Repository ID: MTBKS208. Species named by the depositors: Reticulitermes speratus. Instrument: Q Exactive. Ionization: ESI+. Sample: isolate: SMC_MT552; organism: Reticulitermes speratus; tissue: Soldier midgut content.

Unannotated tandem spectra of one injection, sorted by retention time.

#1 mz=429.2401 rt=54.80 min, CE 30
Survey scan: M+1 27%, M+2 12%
71.071 | 327; 197.136 | 348; 282.331 | 396; 302.724 | 531; 305.964 | 415; 327.077 | 1000; 328.081 | 381; 330.844 | 375

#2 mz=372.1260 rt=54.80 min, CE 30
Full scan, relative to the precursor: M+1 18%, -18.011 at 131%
91.058 | 121; 102.109 | 75; 129.056 | 72; 147.065 | 90; 184.970 | 260; 208.957 | 260; 226.967 | 1000; 227.016 | 120; 227.968 | 146; 269.014 | 361

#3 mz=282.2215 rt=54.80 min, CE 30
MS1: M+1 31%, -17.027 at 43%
115.007 | 44; 134.096 | 53; 135.946 | 73; 136.087 | 42; 153.956 | 55; 225.044 | 79; 282.222 | 1000

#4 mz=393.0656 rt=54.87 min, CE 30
57.071 | 135; 58.074 | 33; 71.086 | 186; 72.089 | 46; 149.024 | 1000; 150.027 | 595; 151.029 | 76; 167.034 | 73; 168.038 | 45; 192.074 | 27; 208.883 | 55; 209.082 | 50; 210.084 | 23; 225.886 | 42; 226.894 | 72; 248.914 | 160; 250.895 | 52; 264.910 | 22; 265.917 | 25; 266.925 | 172; 267.929 | 22; 308.972 | 56

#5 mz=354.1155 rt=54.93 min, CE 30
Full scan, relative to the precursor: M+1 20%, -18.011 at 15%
60.084 | 305; 226.966 | 616; 251.003 | 709; 270.839 | 1000; 286.801 | 377; 288.877 | 542; 290.921 | 441; 315.824 | 371; 330.930 | 498

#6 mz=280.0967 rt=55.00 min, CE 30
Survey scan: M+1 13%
57.071 | 60; 90.948 | 63; 107.951 | 39; 118.943 | 172; 125.962 | 40; 130.979 | 39; 135.946 | 570; 136.954 | 148; 148.991 | 45; 149.024 | 1000; 150.027 | 166; 153.956 | 478; 160.990 | 226; 162.969 | 69; 165.993 | 43; 177.993 | 144; 179.001 | 328; 191.071 | 38; 196.003 | 131; 205.016 | 105; 209.081 | 59; 221.047 | 163

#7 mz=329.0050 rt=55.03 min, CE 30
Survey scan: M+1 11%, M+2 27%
80.003 | 13; 98.985 | 1000; 116.995 | 24; 159.042 | 115; 160.918 | 22; 174.992 | 93; 176.990 | 55; 181.057 | 13; 184.970 | 136; 202.964 | 22; 227.017 | 37; 305.195 | 16; 311.191 | 15

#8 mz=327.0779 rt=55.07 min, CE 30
97.011 | 15; 98.985 | 1000; 159.042 | 86; 174.992 | 109; 327.079 | 105

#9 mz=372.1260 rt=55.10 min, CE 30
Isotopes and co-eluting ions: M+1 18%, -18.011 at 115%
57.074 | 49; 58.031 | 58; 63.013 | 63; 89.961 | 68; 129.054 | 146; 181.138 | 61; 184.970 | 316; 206.981 | 62; 208.957 | 256; 222.926 | 71; 226.967 | 1000; 227.016 | 137; 227.968 | 96; 244.978 | 180; 269.014 | 299; 305.125 | 75

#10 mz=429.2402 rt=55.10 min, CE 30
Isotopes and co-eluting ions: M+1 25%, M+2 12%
181.014 | 411; 295.939 | 442; 301.890 | 420; 327.081 | 1000; 419.786 | 494

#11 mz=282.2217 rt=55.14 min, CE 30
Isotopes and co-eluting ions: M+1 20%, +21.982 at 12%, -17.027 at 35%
57.071 | 42; 68.926 | 36; 69.071 | 49; 95.125 | 37; 135.946 | 53; 139.112 | 40; 153.956 | 47; 179.000 | 47; 180.002 | 57; 225.044 | 63; 282.222 | 1000

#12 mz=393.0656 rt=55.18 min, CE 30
57.071 | 141; 58.074 | 31; 71.086 | 144; 72.090 | 36; 149.024 | 1000; 150.027 | 665; 151.029 | 90; 167.035 | 95; 168.038 | 64; 180.888 | 27; 191.070 | 37; 208.884 | 60; 209.081 | 74; 210.085 | 28; 225.886 | 42; 226.894 | 75; 248.914 | 181; 250.894 | 55; 266.925 | 211; 267.928 | 37; 268.906 | 27; 308.971 | 93

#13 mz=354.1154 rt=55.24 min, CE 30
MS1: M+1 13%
72.909 | 269; 123.854 | 297; 213.271 | 354; 226.967 | 394; 230.875 | 371; 269.014 | 1000; 270.839 | 589; 270.870 | 377

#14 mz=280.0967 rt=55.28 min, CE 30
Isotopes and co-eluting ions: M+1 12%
57.071 | 60; 90.949 | 53; 107.951 | 41; 118.943 | 168; 130.979 | 60; 135.946 | 614; 136.954 | 147; 144.959 | 43; 149.024 | 1000; 150.027 | 179; 153.956 | 451; 160.990 | 237; 162.969 | 67; 163.977 | 47; 165.992 | 42; 177.993 | 155; 179.000 | 377; 191.071 | 51; 196.003 | 108; 205.016 | 85; 209.081 | 66; 221.047 | 139

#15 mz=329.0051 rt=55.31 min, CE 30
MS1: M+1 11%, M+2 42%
72.949 | 17; 98.985 | 1000; 157.822 | 15; 159.042 | 95; 159.126 | 17; 160.917 | 39; 174.993 | 69; 176.990 | 39; 184.970 | 157; 245.011 | 18; 301.754 | 17

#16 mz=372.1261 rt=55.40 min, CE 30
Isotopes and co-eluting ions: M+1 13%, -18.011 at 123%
73.047 | 82; 73.052 | 61; 91.058 | 159; 129.055 | 142; 184.084 | 74; 184.970 | 236; 208.957 | 286; 226.967 | 1000; 227.016 | 136; 240.236 | 72; 244.978 | 132; 269.014 | 293; 270.014 | 72

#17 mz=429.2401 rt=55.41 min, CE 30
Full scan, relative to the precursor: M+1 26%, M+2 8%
57.071 | 208; 60.065 | 231; 61.083 | 252; 83.020 | 224; 102.000 | 220; 265.732 | 266; 327.078 | 1000; 377.458 | 261

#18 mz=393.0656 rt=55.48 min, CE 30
57.071 | 137; 58.074 | 38; 71.086 | 203; 72.090 | 37; 149.024 | 1000; 150.027 | 569; 151.028 | 107; 167.034 | 118; 168.038 | 54; 191.070 | 48; 208.884 | 79; 209.081 | 61; 210.085 | 38; 224.878 | 34; 225.887 | 66; 226.893 | 95; 248.915 | 213; 250.894 | 56; 265.918 | 36; 266.925 | 244; 267.929 | 27; 308.971 | 92

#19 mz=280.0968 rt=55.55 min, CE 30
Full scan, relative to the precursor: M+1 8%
57.071 | 76; 90.948 | 62; 107.951 | 36; 117.935 | 36; 118.943 | 173; 130.980 | 60; 135.946 | 657; 136.954 | 154; 144.959 | 46; 149.024 | 1000; 150.027 | 187; 153.956 | 500; 160.990 | 246; 162.969 | 62; 165.993 | 40; 177.993 | 168; 179.000 | 391; 196.003 | 138; 205.016 | 105; 209.081 | 69; 220.040 | 41; 221.047 | 149

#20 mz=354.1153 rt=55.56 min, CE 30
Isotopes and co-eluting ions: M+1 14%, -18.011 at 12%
226.967 | 1000; 251.003 | 656; 266.844 | 578; 269.015 | 918; 270.839 | 562; 288.880 | 458

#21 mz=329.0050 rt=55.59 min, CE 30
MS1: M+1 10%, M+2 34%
73.965 | 16; 98.985 | 1000; 159.042 | 101; 160.917 | 34; 174.993 | 76; 176.989 | 40; 184.970 | 90; 227.017 | 25; 256.282 | 16; 278.222 | 22

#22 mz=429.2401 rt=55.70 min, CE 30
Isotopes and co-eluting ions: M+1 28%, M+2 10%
51.669 | 213; 91.593 | 851; 95.405 | 315; 102.439 | 221; 104.027 | 290; 108.586 | 259; 179.720 | 276; 249.494 | 276; 259.352 | 271; 327.078 | 1000

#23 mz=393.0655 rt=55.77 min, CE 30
57.071 | 113; 58.074 | 39; 71.086 | 136; 72.090 | 47; 149.024 | 1000; 150.027 | 541; 151.028 | 74; 167.035 | 65; 168.038 | 41; 191.070 | 48; 192.075 | 31; 208.883 | 65; 209.081 | 29; 210.084 | 45; 224.879 | 29; 225.887 | 44; 226.894 | 73; 248.915 | 159; 250.894 | 62; 265.917 | 36; 266.925 | 194; 308.970 | 95

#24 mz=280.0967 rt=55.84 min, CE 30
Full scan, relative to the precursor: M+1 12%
57.071 | 64; 90.948 | 84; 107.951 | 48; 118.943 | 167; 130.979 | 61; 135.946 | 664; 136.954 | 161; 144.959 | 45; 149.024 | 1000; 150.027 | 181; 153.956 | 456; 160.990 | 242; 162.969 | 63; 163.977 | 39; 177.993 | 150; 179.000 | 345; 191.071 | 48; 196.003 | 113; 205.016 | 117; 209.081 | 57; 220.040 | 36; 221.047 | 147

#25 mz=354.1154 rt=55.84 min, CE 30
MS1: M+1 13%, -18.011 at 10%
62.052 | 302; 80.989 | 319; 116.966 | 335; 210.973 | 599; 226.967 | 880; 269.014 | 1000; 270.841 | 580; 270.870 | 538; 311.060 | 720

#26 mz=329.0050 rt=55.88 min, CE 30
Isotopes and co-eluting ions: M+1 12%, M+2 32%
58.898 | 11; 60.887 | 12; 98.985 | 1000; 100.989 | 15; 112.928 | 16; 120.139 | 16; 159.042 | 74; 160.917 | 41; 174.993 | 99; 176.990 | 33; 184.970 | 111; 227.016 | 21; 245.844 | 18; 273.874 | 19

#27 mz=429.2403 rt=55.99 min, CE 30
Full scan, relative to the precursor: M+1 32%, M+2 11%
53.898 | 216; 68.006 | 231; 68.987 | 231; 92.886 | 297; 199.026 | 269; 266.928 | 250; 305.014 | 294; 327.079 | 1000; 391.203 | 264

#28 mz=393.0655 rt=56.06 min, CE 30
57.071 | 131; 71.086 | 183; 72.090 | 42; 149.024 | 1000; 150.027 | 547; 151.029 | 63; 167.035 | 86; 168.038 | 43; 180.888 | 34; 208.884 | 58; 209.081 | 66; 224.878 | 30; 225.886 | 55; 226.893 | 93; 248.915 | 180; 249.917 | 31; 250.894 | 47; 265.917 | 28; 266.925 | 216; 267.929 | 28; 268.906 | 30; 308.971 | 82

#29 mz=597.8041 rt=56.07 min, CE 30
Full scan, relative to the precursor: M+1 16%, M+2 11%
56.159 | 174; 69.274 | 171; 86.847 | 178; 91.592 | 1000; 202.944 | 229; 269.616 | 237

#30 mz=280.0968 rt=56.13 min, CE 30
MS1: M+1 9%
57.071 | 70; 90.948 | 58; 118.943 | 210; 125.962 | 47; 130.979 | 54; 135.946 | 649; 136.954 | 155; 144.958 | 42; 149.024 | 1000; 150.027 | 192; 153.956 | 447; 160.990 | 218; 162.969 | 66; 165.993 | 40; 177.993 | 154; 179.000 | 354; 191.070 | 50; 196.003 | 120; 205.016 | 90; 209.081 | 67; 220.040 | 45; 221.047 | 143

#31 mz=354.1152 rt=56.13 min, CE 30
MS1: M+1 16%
57.003 | 282; 132.167 | 401; 149.179 | 335; 168.926 | 363; 194.795 | 362; 204.034 | 321; 207.996 | 375; 208.957 | 400; 226.967 | 1000; 251.005 | 629; 252.003 | 384; 269.014 | 828; 270.838 | 453; 274.247 | 364; 304.851 | 346; 305.284 | 362

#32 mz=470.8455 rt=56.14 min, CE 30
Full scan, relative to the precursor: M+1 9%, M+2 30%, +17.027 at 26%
80.841 | 283; 85.362 | 338; 89.060 | 278; 91.590 | 1000; 96.501 | 290; 338.804 | 517

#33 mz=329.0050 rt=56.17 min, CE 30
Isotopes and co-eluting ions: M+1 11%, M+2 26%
98.985 | 1000; 116.996 | 21; 137.851 | 18; 151.107 | 14; 159.042 | 89; 160.917 | 40; 174.993 | 90; 176.989 | 41; 184.970 | 124; 227.014 | 18; 273.263 | 15; 282.278 | 15

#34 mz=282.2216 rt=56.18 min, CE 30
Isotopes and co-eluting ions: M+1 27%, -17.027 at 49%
50.921 | 36; 57.071 | 49; 69.071 | 41; 81.071 | 42; 84.071 | 40; 95.086 | 41; 135.945 | 95; 144.978 | 42; 153.955 | 53; 198.919 | 43; 223.064 | 66; 225.043 | 47; 239.096 | 75; 282.222 | 1000

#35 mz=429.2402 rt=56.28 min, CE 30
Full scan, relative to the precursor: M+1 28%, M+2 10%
62.909 | 221; 224.262 | 243; 327.078 | 1000; 328.081 | 278

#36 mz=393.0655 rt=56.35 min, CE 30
57.071 | 149; 58.074 | 46; 71.086 | 191; 72.090 | 39; 149.024 | 1000; 150.027 | 633; 151.029 | 64; 167.035 | 105; 168.038 | 52; 191.071 | 56; 208.883 | 59; 209.081 | 74; 210.084 | 43; 224.879 | 43; 225.886 | 54; 226.894 | 72; 248.914 | 205; 250.894 | 53; 265.917 | 48; 266.925 | 242; 268.905 | 39; 308.971 | 101

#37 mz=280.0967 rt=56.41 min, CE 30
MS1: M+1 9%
57.071 | 82; 90.948 | 62; 118.943 | 197; 125.961 | 44; 130.980 | 66; 135.946 | 659; 136.954 | 178; 148.990 | 40; 149.024 | 1000; 150.027 | 176; 153.956 | 471; 160.990 | 229; 162.969 | 94; 163.977 | 56; 177.993 | 172; 179.001 | 367; 191.070 | 48; 196.003 | 131; 205.016 | 110; 209.081 | 71; 220.040 | 38; 221.047 | 143

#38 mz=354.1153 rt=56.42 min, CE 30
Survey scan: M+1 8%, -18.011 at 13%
103.043 | 330; 135.856 | 325; 210.972 | 395; 226.967 | 943; 254.760 | 348; 269.015 | 1000; 270.840 | 348

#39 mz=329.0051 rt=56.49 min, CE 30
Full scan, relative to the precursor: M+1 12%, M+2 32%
81.071 | 19; 98.985 | 1000; 159.042 | 85; 160.917 | 25; 174.993 | 70; 176.989 | 42; 184.970 | 103; 187.238 | 14; 202.964 | 18; 203.802 | 13; 227.017 | 20; 241.879 | 18; 252.885 | 15

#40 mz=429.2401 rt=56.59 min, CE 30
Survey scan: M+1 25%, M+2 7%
79.919 | 196; 145.024 | 252; 164.887 | 261; 177.942 | 214; 208.912 | 243; 327.079 | 1000; 394.028 | 242

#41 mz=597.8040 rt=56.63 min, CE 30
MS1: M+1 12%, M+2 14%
55.997 | 740; 58.920 | 637; 68.059 | 618; 219.063 | 801; 284.859 | 1000; 318.005 | 950; 435.408 | 881

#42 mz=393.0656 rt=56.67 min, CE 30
57.071 | 110; 71.086 | 178; 72.089 | 47; 149.024 | 1000; 150.027 | 535; 151.028 | 72; 167.034 | 91; 168.038 | 48; 191.071 | 42; 192.074 | 37; 208.884 | 63; 209.081 | 61; 210.085 | 48; 224.878 | 44; 225.887 | 71; 226.894 | 101; 248.914 | 188; 250.894 | 68; 264.910 | 42; 266.925 | 232; 267.930 | 37; 308.972 | 95

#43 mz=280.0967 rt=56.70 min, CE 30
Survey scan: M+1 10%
57.071 | 80; 90.948 | 69; 107.951 | 45; 118.943 | 200; 125.962 | 39; 130.979 | 66; 135.946 | 643; 136.954 | 153; 144.958 | 45; 149.024 | 1000; 150.027 | 159; 153.956 | 480; 160.990 | 240; 162.969 | 73; 163.978 | 41; 177.992 | 181; 179.000 | 335; 191.071 | 40; 196.003 | 123; 205.016 | 99; 209.082 | 59; 221.047 | 160

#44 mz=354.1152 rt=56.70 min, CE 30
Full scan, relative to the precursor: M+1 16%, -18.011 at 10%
99.044 | 394; 101.895 | 360; 157.085 | 373; 210.973 | 366; 219.930 | 344; 226.967 | 624; 230.876 | 372; 251.004 | 404; 252.000 | 512; 269.015 | 1000; 270.840 | 529; 270.868 | 429; 311.060 | 472

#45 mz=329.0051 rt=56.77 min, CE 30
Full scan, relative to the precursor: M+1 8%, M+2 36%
54.987 | 14; 59.021 | 12; 71.041 | 14; 74.900 | 15; 74.964 | 15; 98.985 | 1000; 100.989 | 17; 101.873 | 15; 116.995 | 20; 154.061 | 14; 159.042 | 74; 159.990 | 15; 160.917 | 30; 174.992 | 78; 176.990 | 27; 184.970 | 106; 227.017 | 30; 280.056 | 15

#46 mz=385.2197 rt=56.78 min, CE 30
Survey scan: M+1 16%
61.033 | 65; 85.102 | 68; 103.095 | 64; 174.985 | 1000; 175.986 | 94; 199.023 | 77; 217.032 | 508; 253.137 | 61; 255.939 | 67; 259.078 | 138; 268.081 | 67; 327.079 | 177

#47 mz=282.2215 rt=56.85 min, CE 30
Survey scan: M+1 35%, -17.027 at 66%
69.931 | 32; 81.070 | 40; 92.052 | 36; 135.946 | 129; 137.010 | 42; 149.024 | 56; 153.957 | 68; 223.064 | 57; 239.095 | 64; 244.124 | 43; 282.222 | 1000

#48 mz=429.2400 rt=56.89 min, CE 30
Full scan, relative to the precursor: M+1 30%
54.041 | 222; 117.954 | 248; 126.067 | 247; 129.123 | 226; 138.015 | 247; 145.018 | 237; 253.748 | 260; 327.079 | 1000; 349.801 | 242

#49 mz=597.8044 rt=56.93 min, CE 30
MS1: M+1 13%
68.964 | 693; 94.066 | 731; 124.995 | 819; 444.662 | 771; 492.907 | 872; 541.231 | 1000; 550.994 | 773

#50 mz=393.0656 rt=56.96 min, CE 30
57.071 | 120; 71.086 | 163; 72.090 | 45; 149.024 | 1000; 150.027 | 466; 151.029 | 59; 167.034 | 75; 168.038 | 52; 191.071 | 33; 192.075 | 38; 208.884 | 75; 209.081 | 57; 210.085 | 40; 225.885 | 39; 226.894 | 65; 248.914 | 147; 250.895 | 59; 264.909 | 33; 266.925 | 194; 267.928 | 34; 268.904 | 36; 308.972 | 60

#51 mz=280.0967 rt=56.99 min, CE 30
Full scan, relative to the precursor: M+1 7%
57.071 | 87; 90.948 | 52; 118.943 | 192; 125.962 | 39; 130.979 | 63; 135.946 | 672; 136.954 | 172; 144.958 | 43; 148.990 | 42; 149.024 | 1000; 150.027 | 163; 153.956 | 521; 160.990 | 257; 162.969 | 80; 163.978 | 41; 177.992 | 189; 179.000 | 347; 196.003 | 143; 205.016 | 107; 209.082 | 60; 220.040 | 46; 221.047 | 155

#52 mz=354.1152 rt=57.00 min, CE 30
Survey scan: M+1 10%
171.900 | 228; 226.967 | 529; 233.986 | 239; 251.004 | 530; 269.014 | 1000; 270.838 | 448; 270.869 | 295; 271.849 | 286; 288.880 | 352

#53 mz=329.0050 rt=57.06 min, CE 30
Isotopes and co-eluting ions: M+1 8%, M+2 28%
83.086 | 14; 85.941 | 13; 88.892 | 15; 98.985 | 1000; 116.995 | 15; 159.042 | 76; 160.917 | 29; 174.993 | 104; 176.990 | 42; 184.969 | 104; 213.981 | 16; 227.016 | 30

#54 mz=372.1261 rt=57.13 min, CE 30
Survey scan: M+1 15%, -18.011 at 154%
90.948 | 65; 91.058 | 111; 92.091 | 56; 129.055 | 130; 184.970 | 188; 208.956 | 289; 222.972 | 66; 226.967 | 1000; 227.968 | 101; 243.971 | 64; 244.978 | 147; 269.014 | 298; 285.011 | 73

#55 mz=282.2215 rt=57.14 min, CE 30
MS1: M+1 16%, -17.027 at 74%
69.071 | 40; 97.101 | 41; 118.943 | 53; 123.026 | 45; 134.097 | 42; 135.946 | 55; 153.956 | 97; 180.003 | 49; 223.063 | 64; 225.044 | 77; 239.094 | 50; 282.222 | 1000

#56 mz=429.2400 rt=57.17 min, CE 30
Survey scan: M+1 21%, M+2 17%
52.957 | 250; 184.871 | 271; 255.289 | 297; 327.079 | 1000

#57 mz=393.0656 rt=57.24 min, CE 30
57.071 | 144; 58.074 | 28; 71.086 | 173; 72.090 | 40; 149.024 | 1000; 150.027 | 529; 151.028 | 67; 167.035 | 90; 168.038 | 52; 191.071 | 41; 208.883 | 93; 209.082 | 67; 210.084 | 27; 224.878 | 32; 225.887 | 65; 226.894 | 73; 248.915 | 172; 250.894 | 67; 264.910 | 29; 265.917 | 31; 266.925 | 227; 308.974 | 73

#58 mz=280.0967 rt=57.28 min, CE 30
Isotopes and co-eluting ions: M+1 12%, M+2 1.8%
57.071 | 83; 90.948 | 69; 118.943 | 193; 130.979 | 66; 135.946 | 649; 136.954 | 156; 144.959 | 51; 148.991 | 43; 149.024 | 1000; 150.027 | 187; 153.956 | 482; 160.990 | 224; 162.969 | 50; 163.977 | 40; 177.993 | 157; 179.000 | 334; 191.070 | 38; 196.003 | 106; 205.016 | 106; 209.082 | 57; 220.040 | 44; 221.047 | 143

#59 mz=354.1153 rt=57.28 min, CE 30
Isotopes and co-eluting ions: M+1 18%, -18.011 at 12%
50.928 | 277; 51.975 | 305; 96.086 | 330; 153.970 | 359; 186.935 | 393; 218.746 | 332; 220.997 | 348; 226.969 | 760; 251.003 | 541; 269.015 | 1000; 270.840 | 676; 276.933 | 355; 288.880 | 433; 305.255 | 425; 311.061 | 406

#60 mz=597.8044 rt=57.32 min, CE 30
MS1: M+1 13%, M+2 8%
53.429 | 426; 53.877 | 500; 57.210 | 477; 57.798 | 449; 59.103 | 544; 69.112 | 505; 81.131 | 527; 86.313 | 508; 91.594 | 1000; 165.251 | 577; 169.378 | 525; 183.846 | 615; 386.291 | 566; 586.472 | 593

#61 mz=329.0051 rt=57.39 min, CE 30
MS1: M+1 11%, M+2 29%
98.985 | 1000; 155.072 | 14; 159.042 | 78; 160.917 | 30; 174.992 | 94; 176.990 | 44; 184.970 | 115; 202.964 | 25; 227.017 | 33

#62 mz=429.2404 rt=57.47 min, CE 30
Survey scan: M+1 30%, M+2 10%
249.932 | 326; 268.218 | 345; 327.079 | 1000; 417.444 | 366

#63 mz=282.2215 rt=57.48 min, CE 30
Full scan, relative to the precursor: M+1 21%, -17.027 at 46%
55.974 | 34; 57.071 | 39; 88.916 | 41; 89.862 | 40; 95.086 | 57; 114.972 | 43; 135.945 | 140; 136.954 | 60; 225.043 | 74; 282.222 | 1000
